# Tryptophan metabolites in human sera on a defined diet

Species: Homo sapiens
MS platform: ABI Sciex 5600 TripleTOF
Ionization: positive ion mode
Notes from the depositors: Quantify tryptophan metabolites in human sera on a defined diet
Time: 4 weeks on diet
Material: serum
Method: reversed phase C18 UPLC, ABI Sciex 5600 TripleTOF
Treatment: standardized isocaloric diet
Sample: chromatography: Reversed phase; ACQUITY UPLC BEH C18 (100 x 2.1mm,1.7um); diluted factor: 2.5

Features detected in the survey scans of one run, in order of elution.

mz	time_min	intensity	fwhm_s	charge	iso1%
146.072	3.61	2.4e2	16	-	-
101.973	3.61	2.2e2	16	-	-
288.933	3.61	2.0e2	25	-	-
200.095	3.61	2.0e2	18	-	-
142.979	3.61	1.9e2	28	-	-
170.134	3.61	1.9e2	18	-	-
172.994	3.61	1.8e2	21	-	-
218.951	3.61	1.8e2	16	-	-
234.005	3.61	1.7e2	23	-	-
253.210	3.61	1.7e2	11	-	-
193.141	3.61	1.7e2	23	-	-
172.149	3.61	1.4e2	30	-	-
96.052	3.61	1.4e2	53	-	-
138.069	3.61	1.4e2	57	-	-
136.124	3.61	1.3e2	14	-	-
158.169	3.61	1.3e2	9	-	-
358.240	3.61	1.3e2	11	-	-
197.145	3.61	1.3e2	21	-	-
135.056	3.61	1.2e2	41	-	-
87.050	3.61	9.7e1	41	-	-
102.960	3.61	8.1e1	14	-	-
161.985	3.61	7.6e1	41	-	-
109.087	3.61	6.7e1	23	-	-
105.967	3.61	5.1e1	18	-	-
100.083	3.64	5.6e2	9	-	-
155.018	3.64	1.6e2	18	-	-
153.142	3.64	8.6e1	69	-	-
128.081	3.68	2.0e2	25	-	-
335.164	3.68	1.8e2	28	-	-
327.117	3.68	1.3e2	14	-	-
72.086	3.68	1.3e2	23	-	-
151.091	3.68	9.3e1	28	-	-
172.114	3.68	9.3e1	76	-	-
188.112	3.68	5.0e1	44	-	-
121.110	3.68	4.7e1	16	-	-
166.102	3.72	6.4e2	11	-	-
147.058	3.72	4.0e2	11	-	-
130.062	3.72	2.6e2	46	-	-
371.146	3.72	2.4e2	11	-	-
107.058	3.72	1.6e2	9	-	-
355.150	3.72	1.2e2	11	-	-
271.292	3.72	1.2e2	7	-	-
279.191	3.72	9.6e1	53	-	-
223.088	3.72	7.5e1	37	-	-
133.042	3.72	6.5e1	53	-	-
195.121	3.76	5.0e2	18	-	-
157.100	3.76	4.0e2	9	-	-
127.051	3.76	2.8e2	57	-	-
132.114	3.76	2.6e2	14	-	-
165.071	3.76	2.3e2	9	-	-
99.052	3.76	1.6e2	23	-	-
121.075	3.76	1.5e2	16	-	-
175.994	3.76	1.2e2	74	-	-
169.113	3.76	1.0e2	18	-	-
152.086	3.76	9.4e1	46	-	-
215.996	3.76	8.9e1	16	-	-
221.177	3.76	8.6e1	41	-	-
95.057	3.76	8.5e1	23	-	-
196.932	3.76	7.5e1	30	-	-
100.942	3.76	5.1e1	18	-	-
199.120	3.80	2.4e2	21	-	-
258.915	3.80	1.2e2	74	-	-
155.098	3.80	1.2e2	39	-	-
139.052	3.80	6.7e1	39	-	-
239.116	3.84	7.1e2	12	-	-
163.091	3.84	3.5e2	16	-	-
135.093	3.84	2.8e2	14	-	-
153.107	3.84	2.1e2	16	-	-
93.077	3.84	1.2e2	16	-	-
125.107	3.84	1.2e2	21	-	-
107.095	3.84	6.8e1	48	-	-
143.120	3.84	6.5e1	11	-	-
68.998	3.87	4.6e1	9	-	-
231.146	3.91	4.2e2	12	-	-
244.029	3.91	1.1e2	16	-	-
219.197	3.95	3.7e2	14	-	-
353.359	3.95	3.5e2	23	-	-
236.967	3.95	3.4e2	83	-	-
177.966	3.95	3.3e2	23	-	-
391.330	3.95	3.2e2	16	-	-
196.118	3.95	1.7e2	7	-	-
195.141	3.95	1.7e2	16	-	-
290.917	3.95	1.7e2	16	-	-
170.100	3.95	1.6e2	25	-	-
281.084	3.95	1.2e2	23	-	-
141.997	3.95	9.3e1	9	-	-
85.948	3.95	7.2e1	46	-	-
171.164	3.95	6.6e1	11	-	-
175.128	3.95	5.2e1	39	-	-
114.101	3.99	7.1e2	9	-	-
322.907	3.99	8.8e1	11	-	-
116.985	3.99	8.3e1	101	-	-
168.083	3.99	7.0e1	34	-	-
179.088	3.99	5.5e1	14	-	-
126.106	3.99	5.0e1	16	-	-
241.909	3.99	4.7e1	25	-	-
263.169	4.03	6.9e2	7	-	-
270.919	4.03	1.9e2	30	-	-
245.127	4.03	1.2e2	11	-	-
182.099	4.03	1.2e2	7	-	-
